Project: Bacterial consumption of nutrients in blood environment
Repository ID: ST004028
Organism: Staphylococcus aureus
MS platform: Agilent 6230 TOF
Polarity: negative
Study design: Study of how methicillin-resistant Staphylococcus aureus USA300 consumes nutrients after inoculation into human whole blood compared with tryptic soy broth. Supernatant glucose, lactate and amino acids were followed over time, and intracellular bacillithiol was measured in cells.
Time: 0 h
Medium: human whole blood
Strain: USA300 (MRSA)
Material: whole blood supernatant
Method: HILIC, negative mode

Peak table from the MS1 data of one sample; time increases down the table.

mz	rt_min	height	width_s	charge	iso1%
200.019	5.05	3.8e4	10	-	-
798.251	5.05	3.7e4	9	1	35
820.232	5.05	1.4e4	10	-	-
309.104	5.05	1.2e4	7	-	-
358.183	5.05	1.2e4	5	-	-
728.210	5.05	1.1e4	13	-	-
203.078	5.05	1.1e4	15	-	-
226.054	5.05	8.8e3	6	-	-
997.234	5.05	8.7e3	8	-	-
524.318	5.05	8.2e3	8	-	-
331.103	5.05	8.0e3	8	-	-
286.141	5.05	8.0e3	10	-	-
1116.454	5.05	8.0e3	12	1	66
176.053	5.07	2.2e4	13	-	-
288.058	5.07	2.1e4	11	-	-
309.030	5.07	1.8e4	10	-	-
306.007	5.07	1.6e4	8	-	-
270.058	5.07	1.4e4	12	-	-
405.119	5.07	8.6e3	10	-	-
309.992	5.07	8.5e3	9	-	-
856.210	5.07	8.4e3	8	-	-
878.191	5.07	8.3e3	8	-	-
466.180	5.07	6.5e3	11	-	-
231.947	5.09	3.1e4	6	-	-
164.070	5.09	2.3e4	16	-	-
307.993	5.09	2.2e4	9	-	-
266.079	5.10	3.5e4	12	-	-
194.936	5.10	2.2e4	11	-	-
478.067	5.10	1.6e4	7	-	-
456.087	5.10	1.6e4	5	-	-
489.239	5.10	9.3e3	5	-	-
323.048	5.12	2.5e4	8	-	-
411.165	5.12	1.5e4	11	-	-
192.024	5.12	1.3e4	9	-	-
1011.249	5.12	7.3e3	5	-	-
419.179	5.12	7.1e3	11	-	-
492.084	5.14	2.2e4	6	-	-
248.048	5.14	1.8e4	28	-	-
470.106	5.14	1.5e4	6	-	-
514.064	5.14	1.4e4	5	-	-
